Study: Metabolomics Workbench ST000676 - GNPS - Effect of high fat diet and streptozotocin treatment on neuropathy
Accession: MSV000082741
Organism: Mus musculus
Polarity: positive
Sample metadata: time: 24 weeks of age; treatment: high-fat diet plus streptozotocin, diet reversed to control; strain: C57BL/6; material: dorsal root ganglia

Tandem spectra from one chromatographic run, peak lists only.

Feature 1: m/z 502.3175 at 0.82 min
88.0776   0.01
88.1127   0.32
119.0890   0.01
224.1899   0.01
230.2511   0.01
300.2755   0.01
330.2849   0.02
359.2140   0.01
415.2068   0.02
485.3171   0.02
485.3487   0.07
500.6971   0.01
500.7240   0.01
502.3174   1.00

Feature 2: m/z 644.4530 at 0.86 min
230.2469   1.00
300.2823   0.02
365.1328   0.11
366.1373   0.15
459.2827   0.04
460.4097   0.03
460.4400   0.05
488.3907   0.02
488.4077   0.07
584.0936   0.02
587.2927   0.08
587.3123   0.02
627.4648   0.03
644.4556   0.66

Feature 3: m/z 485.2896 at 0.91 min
59.0613   0.01
71.0620   0.01
88.1108   0.01
425.2163   0.01
460.4223   0.02
485.2893   1.00

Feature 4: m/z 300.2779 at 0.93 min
58.0674   0.17
123.1156   0.01
140.1423   0.20
209.1514   0.06
235.1671   0.07
261.1815   0.02
263.7339   0.06
265.1830   0.01
265.2138   0.03
275.1973   0.02
282.2515   0.01
283.1797   0.01
283.2249   0.02
300.2772   1.00

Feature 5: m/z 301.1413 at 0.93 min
58.0671   0.08
59.0703   0.01
140.1434   0.08
141.1472   0.02
209.1491   0.04
210.1532   0.02
235.1647   0.03
236.1671   0.02
240.2316   0.02
262.1843   0.01
264.2364   0.03
275.1982   0.02
276.2004   0.01
301.1415   1.00

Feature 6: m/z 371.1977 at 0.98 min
59.0626   0.84
176.1485   0.03
178.1201   0.06
178.1561   0.13
191.1624   0.04
234.1807   0.04
234.1897   0.07
234.1967   0.03
268.2632   0.75
270.2266   0.04
335.1975   0.04
353.2975   0.06
354.2489   0.03
371.1982   1.00

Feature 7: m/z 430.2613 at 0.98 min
58.0701   0.07
59.0623   0.08
88.1128   1.00
115.0764   0.19
125.0059   0.08
165.0849   0.10
268.2625   0.09
335.2724   0.10
370.2087   0.07
377.2979   0.06
381.2755   0.08
384.3436   0.06
413.2283   0.37
413.2643   0.06

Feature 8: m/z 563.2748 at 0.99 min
59.0606   0.02
59.0650   0.06
231.2453   0.02
237.1137   0.02
284.2927   0.03
285.1561   0.02
304.1855   0.04
314.2759   0.01
503.1003   0.01
528.3130   0.02
561.4642   0.02
563.2801   1.00

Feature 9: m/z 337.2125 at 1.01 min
59.0620   0.77
109.1071   0.02
133.0662   0.02
159.0790   0.02
161.0957   0.02
193.1076   0.02
194.0974   0.02
225.1421   0.02
254.1456   0.02
266.1364   0.02
279.0941   0.08
319.2610   0.06
319.2756   0.02
337.2146   1.00

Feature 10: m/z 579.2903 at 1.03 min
169.0224   0.03
195.0007   0.03
300.7746   0.05
301.1439   1.00
522.2824   0.09
579.2874   0.62

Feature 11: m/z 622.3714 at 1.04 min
121.0611   0.01
133.0866   0.01
169.0377   0.01
247.2092   0.01
291.2327   0.03
296.2571   0.01
301.1070   0.01
327.0745   0.02
439.1828   0.07
562.2277   0.02
565.3163   0.23
565.3540   0.02
605.4152   0.05
622.3765   1.00

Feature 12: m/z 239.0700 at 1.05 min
81.0729   0.21
105.0352   0.36
110.0294   0.09
125.0929   0.03
133.0956   0.07
133.1050   0.24
155.0449   0.18
163.0729   1.00
165.0758   0.04
177.1724   0.08
183.1179   0.04
197.0939   0.29

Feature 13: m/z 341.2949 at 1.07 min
165.0709   0.01
184.1119   0.05
198.1263   0.02
204.1763   0.02
212.1420   0.07
223.1432   0.01
229.0417   0.01
238.1611   0.02
268.2074   0.19
281.2449   0.01
284.2313   0.01
323.2362   0.01
323.2997   0.01
341.2946   1.00

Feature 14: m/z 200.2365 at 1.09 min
54.9875   0.09
57.0743   0.02
71.0877   0.03
71.9521   0.05
88.0751   0.03
98.9755   1.00
99.0128   0.02
102.0911   0.02
116.9864   0.02
139.9999   0.20
158.9961   0.12
159.0346   0.18
200.2364   0.80

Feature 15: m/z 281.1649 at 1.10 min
57.0740   0.05
121.0272   0.07
149.0221   0.64
150.0265   0.78
151.0280   1.00
198.0908   0.04
205.0897   0.08
206.0907   0.10
207.0895   0.16
239.1469   0.05
245.2233   0.05
263.1512   0.04
263.2303   0.10
281.1632   0.44

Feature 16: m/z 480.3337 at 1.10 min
88.1130   0.04
111.0915   0.04
174.1217   0.08
200.2340   0.10
207.0310   0.04
247.2167   0.04
291.2360   0.09
308.2951   0.26
339.2516   0.11
398.2205   0.05
408.7447   0.07
445.2747   0.07
471.8250   0.51
480.3354   1.00

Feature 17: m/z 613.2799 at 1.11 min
144.9240   0.03
301.1421   0.17
335.1251   1.00
335.2179   0.05
512.1889   0.03
533.3566   0.04
613.2795   0.23

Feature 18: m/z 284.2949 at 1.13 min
88.1133   0.03
98.0982   0.05
98.9845   0.23
155.0442   0.14
183.1156   0.03
207.1744   0.05
211.1119   0.16
225.1170   0.03
249.1841   0.07
256.2658   0.07
266.2918   0.03
267.1725   0.51
267.2350   0.08
284.2970   1.00

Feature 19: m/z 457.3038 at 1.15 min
59.0619   0.16
59.0838   0.01
88.1144   0.05
199.0028   0.01
299.1611   0.02
300.2731   0.04
337.2153   0.06
397.2269   0.01
399.2380   0.02
422.3405   0.01
423.2387   0.02
457.3032   1.00

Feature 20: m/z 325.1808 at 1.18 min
59.0626   0.18
88.1089   0.10
121.0298   0.10
133.0606   0.09
147.0802   0.07
149.0596   0.21
161.0958   0.27
199.0763   0.07
203.1031   0.16
265.1462   0.08
265.2151   0.07
307.1739   0.10
307.2646   0.14
325.1836   1.00

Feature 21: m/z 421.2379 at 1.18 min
59.0633   0.01
104.9957   0.02
146.9841   0.02
221.0418   0.03
230.9954   0.02
256.9620   0.03
256.9945   0.02
321.1396   0.07
338.9525   0.02
361.1335   0.02
362.2354   0.02
376.2622   0.26
403.3206   0.04
421.2361   1.00

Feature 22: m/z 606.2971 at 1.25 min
88.1133   0.01
104.1061   0.01
162.9563   0.01
328.1900   0.01
509.4077   0.04
526.4338   0.12
526.4623   0.02
546.2692   0.01
546.2928   0.01
546.3198   0.01
547.2206   0.20
589.3796   0.01
589.4602   0.01
606.2985   1.00

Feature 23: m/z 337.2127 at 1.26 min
59.0623   1.00
135.0780   0.02
189.1259   0.02
203.1445   0.05
227.1243   0.03
266.1863   0.06
279.0911   0.07
296.2422   0.21
319.2798   0.03
337.2147   0.88

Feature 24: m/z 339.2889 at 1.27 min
121.0284   0.38
135.0792   0.15
149.0583   1.00
158.9963   0.15
161.0916   0.21
189.1246   0.22
217.1331   0.14
239.1102   0.16
255.1479   0.24
256.9663   0.39
265.1258   0.14
267.1397   0.42
321.1800   0.33
321.2743   0.28

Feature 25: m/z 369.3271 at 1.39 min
152.0649   0.01
156.0938   0.01
171.1159   0.11
183.1163   0.03
255.2101   0.14
269.2114   0.01
283.2383   0.01
284.2344   0.39
312.2689   0.34
327.0760   0.03
351.3010   0.01
352.3056   0.01
369.3269   1.00

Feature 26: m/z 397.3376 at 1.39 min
59.0643   0.59
88.1141   0.12
121.0253   0.10
147.0822   0.07
149.0591   0.25
161.1275   0.08
175.1145   0.09
207.0934   0.15
275.1727   0.08
379.2208   0.24
379.3026   0.13
379.3279   0.09
379.3394   0.09
397.3373   1.00

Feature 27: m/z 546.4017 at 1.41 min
89.0592   0.01
133.0848   0.02
165.0905   0.01
177.1106   0.01
184.0728   0.18
209.1167   0.01
247.2054   0.02
291.2319   0.04
335.2575   0.02
403.2332   0.06
459.2455   0.02
528.3471   0.02
529.3757   0.27
546.3956   1.00

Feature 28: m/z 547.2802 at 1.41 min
59.0625   0.10
133.0876   0.02
177.1168   0.01
184.0721   0.17
185.0756   0.05
254.1453   0.02
291.2331   0.03
292.2362   0.04
403.2251   0.02
403.2425   0.02
404.2371   0.04
529.3619   0.02
530.3763   0.31
547.2830   1.00

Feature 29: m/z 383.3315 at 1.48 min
59.0654   0.02
95.0860   0.01
157.1050   0.02
219.1395   0.02
225.1636   0.03
261.1504   0.02
277.1571   0.04
284.2420   0.02
301.1420   0.24
323.1967   0.01
365.2395   0.03
365.3072   0.01
365.3288   0.01
383.3308   1.00

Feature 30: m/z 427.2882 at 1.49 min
59.0614   0.18
215.1466   0.12
269.1971   0.09
287.1952   0.22
287.2236   0.10
321.1818   1.00
322.1830   0.13
344.9919   0.11
367.0919   0.11
391.2688   0.53
409.2752   0.16
410.2350   0.18
410.2635   0.12
427.2928   0.57

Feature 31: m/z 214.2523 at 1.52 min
57.0722   0.07
70.0636   0.02
85.0407   0.05
112.9650   0.02
113.0325   0.02
113.0413   0.03
113.9493   0.02
127.0853   0.07
131.0759   0.02
155.0110   0.04
155.0788   0.04
155.1176   0.03
197.1260   0.09
214.2494   1.00

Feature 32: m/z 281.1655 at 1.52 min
57.0751   0.02
84.0793   0.02
121.0291   0.04
122.0312   0.03
123.0305   0.04
149.0213   0.67
150.0261   0.77
151.0273   1.00
198.0897   0.02
205.0853   0.06
206.0856   0.10
207.0911   0.17
263.2325   0.03
281.1684   0.40

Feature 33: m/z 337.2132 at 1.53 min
59.0623   0.84
107.0502   0.03
121.0642   0.04
135.0800   0.03
149.0952   0.05
158.0702   0.02
163.1060   0.03
172.1168   0.04
215.1375   0.04
279.0952   0.05
294.1589   0.02
308.1849   0.05
319.2722   0.02
337.2150   1.00

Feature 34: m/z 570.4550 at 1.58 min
104.1035   0.02
133.0874   0.03
184.0713   0.30
292.2198   0.02
292.2936   0.04
371.2426   0.02
431.1711   0.02
552.3340   0.05
552.3632   0.05
553.3876   0.03
553.4226   0.02
553.4436   0.18
568.5364   0.02
570.4599   1.00

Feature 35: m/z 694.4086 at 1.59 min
147.0483   0.05
184.0763   0.02
191.0723   0.04
235.0995   0.02
416.0638   0.01
459.2593   0.01
497.2758   0.11
497.3186   0.01
579.5383   0.24
634.2471   0.01
634.2794   0.02
677.3754   0.01
677.3941   0.01
694.4085   1.00

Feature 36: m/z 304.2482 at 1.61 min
55.0571   0.03
69.0706   0.29
111.1170   0.84
113.0589   0.07
121.0994   0.03
199.1684   1.00
203.1440   0.03
228.1467   0.03
262.9831   0.05
269.2482   0.03
286.1746   0.03
287.1392   0.05
287.2216   0.45
304.2513   0.62

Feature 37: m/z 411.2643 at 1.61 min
59.0613   1.00
59.0778   0.23
88.1083   0.51
132.1391   0.17
149.0576   0.24
149.0652   0.12
289.1743   0.34
293.1731   0.80
293.1900   0.33
351.1500   0.28
351.2126   1.00
351.2272   0.95
393.3334   0.74
393.3438   0.88

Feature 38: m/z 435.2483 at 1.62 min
59.0624   0.03
59.0654   0.04
71.0818   0.01
292.2050   0.19
316.2155   0.04
375.1796   0.50
375.2935   0.03
376.2553   0.04
400.2863   0.03
417.2592   0.08
418.3405   0.58
435.2481   1.00

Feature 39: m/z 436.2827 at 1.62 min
135.1151   0.08
155.0112   0.25
217.0492   0.13
265.2545   0.29
282.2793   0.08
376.1925   0.38
376.2552   0.14
377.1305   0.30
401.3460   0.10
418.3614   0.10
419.2564   1.00
419.3200   0.30
419.3517   0.39
436.2780   0.93

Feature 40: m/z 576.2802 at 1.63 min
150.0217   0.04
205.0782   0.12
207.0901   0.06
279.1602   0.11
280.1668   0.17
281.1540   0.05
281.1717   0.05
298.2670   0.04
298.2971   0.04
459.2477   0.36
515.1737   0.08
518.3229   0.97
532.2455   0.12
576.2869   1.00

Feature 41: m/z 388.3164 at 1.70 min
59.0615   0.31
111.0413   0.14
129.0527   0.26
147.0565   0.12
293.2558   0.11
307.2230   0.21
321.2790   0.13
328.0669   0.11
339.2515   0.16
370.3006   0.20
371.2234   0.24
371.3089   0.63
371.3291   0.28
388.3129   1.00

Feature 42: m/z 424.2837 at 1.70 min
89.0598   0.03
95.0845   0.03
133.0836   0.06
149.0221   0.04
155.0085   0.30
239.1491   0.20
253.2479   0.08
253.2586   0.02
365.2699   0.03
389.2649   0.03
389.3136   0.03
407.2557   1.00
407.3354   0.31
424.2839   0.45

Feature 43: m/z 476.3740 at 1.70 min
85.0301   0.02
133.0914   0.01
239.2352   0.01
251.0506   0.01
307.1166   0.01
313.2743   0.05
415.2303   0.02
418.3495   0.01
420.2370   0.01
433.2331   0.15
441.3207   0.02
458.2566   0.01
459.2813   0.03
476.3718   1.00

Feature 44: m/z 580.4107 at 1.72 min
184.0715   0.16
301.1410   0.11
302.1450   0.10
504.3446   0.06
522.3531   1.00
580.4066   0.19

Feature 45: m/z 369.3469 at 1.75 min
59.0626   1.00
88.1165   0.24
255.2129   0.40
266.9784   0.35
282.2849   0.33
284.2381   0.63
301.1411   0.41
312.2681   0.43
327.0740   0.30
333.2952   0.28
334.2881   0.46
351.2210   0.21
351.2847   0.17
351.3269   0.56

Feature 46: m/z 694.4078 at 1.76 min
147.0504   0.09
184.0725   0.12
191.0760   0.05
235.1024   0.03
282.2766   0.02
300.2958   0.05
455.2271   0.04
497.2898   0.04
498.2674   0.02
532.3297   0.03
579.5043   0.03
579.5356   0.89
634.1588   0.02
694.4025   1.00

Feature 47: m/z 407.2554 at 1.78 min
57.0732   0.06
59.0610   0.12
149.0219   0.34
155.0066   0.30
155.0146   0.19
167.0314   0.03
224.0637   0.12
242.1510   0.08
253.2429   0.04
324.1432   0.14
347.1919   1.00
349.2164   0.15
389.3404   0.21
390.3269   0.21

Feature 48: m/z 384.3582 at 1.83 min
59.0632   0.10
109.1004   0.03
165.0937   0.02
302.1421   0.08
309.2666   0.02
331.3007   0.03
343.1962   1.00
348.2858   0.02
349.3081   0.09
367.2632   0.05
367.3216   0.07

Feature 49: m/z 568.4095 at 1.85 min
184.0731   0.27
510.3565   1.00
568.4088   0.18

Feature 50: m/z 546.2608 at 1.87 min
179.9813   0.03
268.2990   0.03
367.2843   0.02
449.3809   0.09
457.1709   0.02
457.2109   0.03
466.4062   0.06
466.4258   0.02
487.2748   0.12
503.2129   0.08
518.2520   0.05
528.4696   0.02
529.3808   0.08
546.2571   1.00

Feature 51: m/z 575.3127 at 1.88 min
59.0616   0.07
149.0199   0.08
150.0287   0.04
205.0841   0.08
206.0812   0.03
206.0942   0.02
279.1583   0.17
279.1803   0.01
280.1615   0.18
297.2420   0.02
517.2840   0.01
517.3490   0.01
573.5580   0.01
575.3107   1.00

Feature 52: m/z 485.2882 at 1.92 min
59.0618   0.08
133.0998   0.59
149.0547   0.02
149.0995   0.05
215.1090   0.07
271.1717   0.07
327.2799   0.10
425.1831   0.22
432.3788   0.08
485.2951   1.00

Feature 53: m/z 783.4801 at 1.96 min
184.0653   0.04
492.3343   0.06
510.3538   1.00
510.3763   0.07
511.3504   0.20
529.3268   0.30
529.8388   0.16
532.3210   0.18
532.3637   0.07
723.4169   0.23
783.4856   0.55

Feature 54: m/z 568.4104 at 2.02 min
104.1071   0.02
184.0728   0.11
492.3452   0.07
510.3565   1.00
568.4105   0.15

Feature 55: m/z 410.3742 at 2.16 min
58.8886   0.01
59.0622   0.25
132.1383   0.03
149.0197   0.01
281.1258   0.02
350.2107   0.01
352.3084   0.01
352.3257   0.01
357.2854   0.01
375.3185   0.01
392.3685   0.01
393.2875   0.04
410.3729   1.00

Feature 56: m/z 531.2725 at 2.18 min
119.0847   0.34
133.0640   0.06
235.1467   0.02
237.1562   0.02
261.1154   0.02
263.1277   0.05
277.0977   0.01
307.1134   0.03
397.2028   0.06
411.1608   0.01
411.1837   0.06
472.2756   0.01
472.2969   0.02
531.2755   1.00

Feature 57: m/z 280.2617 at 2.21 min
121.0279   0.04
122.0313   0.04
149.0228   0.98
150.0261   1.00
205.0850   0.06
206.0891   0.18
280.2631   0.02

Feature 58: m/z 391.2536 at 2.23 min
71.0863   0.03
113.1320   0.02
148.9912   0.05
149.0227   1.00
167.0002   0.05
167.0336   0.12
279.1266   0.02
279.1584   0.08

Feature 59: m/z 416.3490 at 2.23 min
59.0617   0.46
88.1113   0.04
295.1969   0.35
296.1977   1.00
297.2778   0.58
314.2124   0.05
355.2222   0.13
356.2206   0.34
363.2986   0.06
380.2674   0.04
381.3380   0.07
399.2578   0.05
399.3272   0.07
399.3467   0.07

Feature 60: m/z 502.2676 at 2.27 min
291.2361   0.03
359.2018   0.03
363.1934   0.03
401.1863   0.03
441.1864   0.04
441.2037   0.28
441.2272   0.10
459.2221   0.12
461.2729   0.05
467.3816   0.03
485.2521   0.05
485.3413   0.03
485.3625   0.03
502.2725   1.00

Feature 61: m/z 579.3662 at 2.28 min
301.1403   1.00
301.2123   0.15
579.3657   0.14

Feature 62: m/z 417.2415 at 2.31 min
59.0641   0.68
60.0639   0.05
209.1156   0.12
293.1719   0.21
295.2254   0.70
296.1922   0.32
297.2038   0.28
297.2758   0.14
298.2809   0.67
335.1212   0.22
339.2383   0.30
357.1758   0.15
357.2225   1.00

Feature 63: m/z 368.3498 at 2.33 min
69.0718   0.03
88.1119   0.12
89.1142   0.11
179.1096   0.02
219.1777   0.07
305.2686   0.02
309.1576   0.02
309.2787   0.72
333.2816   0.05
350.3428   0.07
351.2284   0.09
351.2813   0.03
351.3025   0.03
368.3514   1.00

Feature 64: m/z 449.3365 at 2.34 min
59.0626   1.00
88.1096   0.09
126.0551   0.08
171.1558   0.12
324.3206   0.08
324.3380   0.21
346.3037   0.44
391.3415   0.19
391.3664   0.55
391.3887   0.14
412.9734   0.08
431.2123   0.09
431.2958   0.11
432.3341   0.29

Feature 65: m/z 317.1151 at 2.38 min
59.0668   0.01
98.9713   0.02
139.1134   0.01
215.1392   0.01
242.1757   0.02
256.9575   0.14
257.1227   0.02
257.2569   0.02
257.2784   0.02
264.2476   0.01
299.2801   0.01
299.3070   0.01
300.2478   0.02
317.1151   1.00

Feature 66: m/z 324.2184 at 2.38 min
95.0852   0.05
138.0160   0.03
149.0218   0.50
205.0854   0.40
223.1080   0.06
279.0975   0.06
279.1634   0.55
289.1641   0.08
290.2591   0.05
306.2735   0.12
307.1807   0.06
307.2438   0.08
307.2810   0.18
324.2210   1.00

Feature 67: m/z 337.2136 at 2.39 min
59.0625   1.00
279.0915   0.07
280.2950   0.05
310.3180   0.03
337.2170   0.73

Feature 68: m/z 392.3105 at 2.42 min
114.0904   0.03
149.0224   1.00
150.0260   0.41
167.0352   0.11
168.0363   0.08
205.0869   0.06
262.1473   0.05
279.1579   0.17
280.1651   0.13
319.2994   0.12
336.3325   0.09
357.2531   0.05
357.2932   0.05
375.3190   0.08

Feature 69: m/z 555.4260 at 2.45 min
59.0626   0.14
242.2881   0.26
243.2830   0.23
277.1649   0.09
302.2732   0.14
321.2070   0.10
372.1101   0.14
495.1691   0.17
495.3095   0.18
495.3316   0.25
497.2817   1.00
512.3011   0.12
538.1465   0.08
538.4362   0.30

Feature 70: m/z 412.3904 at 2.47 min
59.0624   0.30
88.1124   0.01
135.0766   0.01
311.2629   0.01
354.2101   0.01
371.2127   0.02
371.2238   0.02
371.2502   0.01
376.3190   0.30
377.3175   0.02
394.3722   0.03
395.3545   0.02
412.3896   1.00

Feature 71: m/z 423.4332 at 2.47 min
140.1424   0.08
314.2535   0.03
314.2671   0.02
321.2076   0.32
322.2141   0.81
363.1933   0.03
363.2458   0.05
363.3224   0.04
380.3714   0.04
381.2505   0.02
382.2363   0.12
406.2669   0.03
406.3076   0.03
423.4308   1.00

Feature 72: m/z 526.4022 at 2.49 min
104.1080   0.13
125.0005   0.05
167.9796   0.11
184.0723   0.43
185.0753   0.24
186.0804   0.13
271.2808   0.06
341.3197   0.06
465.2380   1.00
465.2820   0.03
508.3665   0.42
524.6949   0.05
524.7337   0.05

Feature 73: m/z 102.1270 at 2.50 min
60.0465   1.00
60.0827   0.25
102.1276   0.90

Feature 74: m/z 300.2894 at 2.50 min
89.0580   0.05
149.1370   0.05
181.1613   0.06
239.9916   0.09
247.2399   0.10
265.1832   0.07
265.2562   0.15
282.2752   0.42
282.3156   1.00
283.1676   0.17
283.1815   0.20
283.2248   0.11
283.2569   0.42
283.2805   0.08

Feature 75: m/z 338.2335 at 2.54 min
59.0625   1.00
60.0636   0.21
60.0828   0.41
67.0571   0.05
149.0200   0.10
270.2723   0.12
278.2383   0.05
278.2594   0.10
279.1548   0.10
296.1957   0.10
320.2930   0.13
321.2207   0.19
321.2688   0.05
321.2916   0.11

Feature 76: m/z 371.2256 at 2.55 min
59.0631   0.10
102.1258   0.04
129.0535   0.03
251.0695   0.02
270.2776   0.05
326.2993   0.12
335.2435   0.02
336.2974   0.05
337.3193   0.04
353.2475   0.04
353.3051   0.03
353.3627   0.06
354.3470   0.15
371.2277   1.00

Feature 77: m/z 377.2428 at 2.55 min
199.1058   0.02
217.0578   0.02
230.2445   0.02
235.0756   0.02
256.9626   0.12
256.9787   0.06
261.0409   0.06
261.0549   0.01
334.1635   0.01
334.1886   0.01
336.1886   0.18
342.1583   0.02
360.3178   0.01
377.2436   1.00

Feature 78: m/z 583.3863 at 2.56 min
163.1106   0.05
219.1747   1.00
271.2885   0.04
301.1352   0.05
482.3259   0.03
510.3074   0.09
523.2621   0.07
525.3760   0.04
525.3920   0.02
583.3916   0.99

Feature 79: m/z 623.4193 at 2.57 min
59.0624   0.25
133.0874   0.27
175.0930   0.14
177.1095   0.21
221.1360   0.12
265.1605   0.13
270.2956   0.17
357.3327   0.20
435.3069   0.90
525.3784   0.53
547.3570   1.00
563.2129   0.18
614.9276   0.29
614.9539   0.45

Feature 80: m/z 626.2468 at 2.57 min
268.2920   0.11
268.3105   0.01
279.1555   0.02
301.1454   0.09
326.3422   0.02
348.2818   0.04
348.3081   0.04
355.0790   0.03
516.2700   0.11
568.3747   0.02
590.3737   0.03
609.3152   0.04
609.3466   0.02
626.2512   1.00

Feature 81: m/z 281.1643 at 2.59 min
65.0433   0.02
93.0384   0.02
121.0278   0.04
122.0313   0.05
123.0321   0.03
149.0220   0.49
150.0254   0.81
151.0272   1.00
205.0810   0.04
206.0905   0.11
207.0925   0.19
263.2303   0.03
281.1639   0.30

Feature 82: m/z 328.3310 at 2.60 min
59.0618   0.48
109.1017   0.03
252.0462   0.04
270.2802   0.04
280.2983   0.08
292.3019   0.10
293.2202   0.03
293.2545   0.02
310.3113   1.00
310.3495   0.03
311.2394   0.03
311.2585   0.03
311.2935   0.31
328.3262   0.70

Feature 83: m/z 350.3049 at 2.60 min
127.0909   0.01
151.0969   0.03
153.0900   0.02
189.1375   0.02
266.1688   0.05
267.1885   0.03
309.2133   0.04
314.2822   0.02
315.2838   0.11
333.1826   0.07
333.2106   0.04
333.2609   0.03
333.2925   0.10
350.3013   1.00

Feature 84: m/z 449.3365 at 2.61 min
59.0624   0.33
84.0797   0.02
88.1139   0.04
135.0845   0.02
199.1719   0.05
200.1502   0.04
431.3749   0.03
449.3391   1.00

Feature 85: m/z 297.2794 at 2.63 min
121.0281   0.03
149.0224   1.00
150.0261   0.93
163.1441   0.02
205.0871   0.14
206.0895   0.21
256.2629   0.07
279.1621   0.04
279.2792   0.04
280.1635   0.25

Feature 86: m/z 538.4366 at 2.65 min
184.0723   0.25
363.3271   0.04
390.3345   0.04
397.3224   0.06
480.2428   0.03
502.4601   1.00

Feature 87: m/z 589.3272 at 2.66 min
59.0597   0.03
59.0658   0.03
301.1456   0.03
311.1423   0.01
409.1658   0.01
425.1879   0.03
467.2218   0.02
527.0456   0.02
527.2109   0.01
529.1101   0.01
529.2125   0.05
529.2936   0.01
554.3651   0.04
589.3322   1.00

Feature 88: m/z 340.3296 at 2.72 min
59.0618   1.00
83.0829   0.08
85.1001   0.09
95.0880   0.09
121.0644   0.07
137.1362   0.09
141.1268   0.07
149.0280   0.08
282.2772   0.08
322.3077   0.08
322.3339   0.23
322.3441   0.81
323.2173   0.22
323.2958   0.63

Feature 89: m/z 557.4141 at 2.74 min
85.1001   0.04
89.0614   0.03
133.0846   0.06
177.1080   0.04
177.1177   0.04
221.1463   0.05
279.1015   0.03
321.2133   0.02
353.2225   0.04
379.2934   0.04
497.2350   0.01
513.2180   0.03
548.8975   0.30
557.4152   1.00

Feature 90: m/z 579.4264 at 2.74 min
133.0822   0.03
301.1403   1.00
570.9139   0.08
579.4289   0.25

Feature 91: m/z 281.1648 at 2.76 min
121.0300   0.04
122.0309   0.04
123.0349   0.05
149.0228   0.55
150.0266   0.79
151.0277   1.00
205.0872   0.05
206.0870   0.11
207.0900   0.21
239.1446   0.04
281.1651   0.35
